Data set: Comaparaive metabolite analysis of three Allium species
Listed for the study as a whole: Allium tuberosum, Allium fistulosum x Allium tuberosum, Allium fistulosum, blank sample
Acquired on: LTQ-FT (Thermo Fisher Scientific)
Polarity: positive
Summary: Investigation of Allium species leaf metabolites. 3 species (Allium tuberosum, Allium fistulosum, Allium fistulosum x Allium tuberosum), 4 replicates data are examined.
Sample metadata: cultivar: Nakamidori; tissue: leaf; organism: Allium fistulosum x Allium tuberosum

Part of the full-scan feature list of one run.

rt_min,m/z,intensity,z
54.38,872.187,3.6e4,-
54.38,630.204,2.6e4,-
54.38,1169.265,2.2e4,-
54.38,874.184,1.9e4,-
54.40,1094.246,5.5e4,-
54.40,1139.624,3.8e4,1
54.40,1014.311,2.7e4,1
54.40,723.146,2.5e4,-
54.40,740.357,1.6e4,-
54.40,1097.243,1.5e4,-
54.43,1125.693,1.2e5,-
54.43,378.029,4.3e4,-
54.43,309.998,4.1e4,-
54.43,810.438,2.1e4,-
54.46,827.496,1.8e4,-
54.52,599.421,1.1e5,-
54.52,924.277,5.3e4,-
54.52,629.185,1.6e4,-
54.52,1146.337,1.5e4,1
54.52,610.187,1.5e4,-
54.54,601.427,8.4e4,1
54.54,308.001,3.8e4,-
54.57,235.183,8.7e4,-
54.57,1209.710,3.2e4,1
54.57,601.409,2.4e4,-
54.57,1110.632,2.3e4,2
54.60,565.406,3.3e4,1
54.60,705.213,1.9e4,-
54.60,850.236,1.6e4,-
54.60,583.406,1.5e4,-
54.63,998.296,3.0e4,-
54.66,379.039,9.1e4,-
54.69,790.252,5.2e4,-
54.72,850.257,7.0e4,-
54.72,644.209,3.8e4,-
54.72,852.254,3.3e4,-
54.72,822.578,2.0e4,-
54.72,642.201,2.0e4,-
54.72,792.446,1.7e4,-
54.72,965.303,1.7e4,-
54.75,643.212,5.3e4,-
54.75,808.562,3.7e4,1
54.75,773.524,3.3e4,1
54.75,607.282,2.3e4,-
54.78,382.030,2.6e4,-
54.78,813.518,1.8e4,-
54.78,702.203,1.7e4,-
54.78,1114.343,1.7e4,-
54.81,629.197,1.2e5,-
54.81,593.160,3.3e4,-
54.81,1119.736,1.8e4,-
54.83,607.294,1.1e5,1
54.83,469.355,7.2e4,-
54.83,1215.576,3.2e4,1
54.83,741.199,2.6e4,-
54.86,308.001,3.5e4,-
54.86,629.185,1.6e4,-
54.89,630.194,1.1e5,-
54.89,940.290,2.3e4,-
54.92,613.168,2.4e4,-
54.95,780.557,7.7e4,-
54.95,758.573,6.1e4,-
54.95,280.249,1.6e4,-
55.04,378.028,8.3e4,-
55.04,359.747,1.6e4,-
55.04,818.901,1.5e4,-
55.07,540.606,1.0e5,3
55.07,311.995,6.3e4,-
55.07,852.395,2.7e4,2
55.07,844.462,2.3e4,-
55.07,541.291,1.6e4,-
55.09,378.029,6.6e4,-
55.12,376.028,2.2e4,-
55.12,547.937,1.8e4,-
55.14,811.378,4.3e4,-
55.14,1081.226,4.0e4,-
55.14,1080.224,3.9e4,3
55.14,1081.560,2.6e4,-
55.14,1080.525,1.7e4,-
55.17,307.993,2.1e4,-
55.17,579.272,1.5e4,-
55.17,1114.521,1.5e4,2
55.19,311.001,7.3e4,-
55.19,309.004,7.2e4,-
55.19,1116.062,3.4e4,-
55.22,313.992,2.3e4,-
55.24,478.988,7.1e4,-
55.24,814.971,2.6e4,-
55.26,480.985,7.7e4,1
55.26,309.994,4.0e4,1
55.29,535.273,1.6e4,-
55.31,820.156,2.2e4,-
55.34,821.986,2.8e4,-
55.34,309.991,2.3e4,-
55.36,812.977,2.2e4,-
55.38,816.971,3.9e4,-
55.43,818.969,2.7e4,-
55.46,265.954,6.2e4,-
55.46,819.003,2.0e4,-
55.48,312.999,2.9e4,-
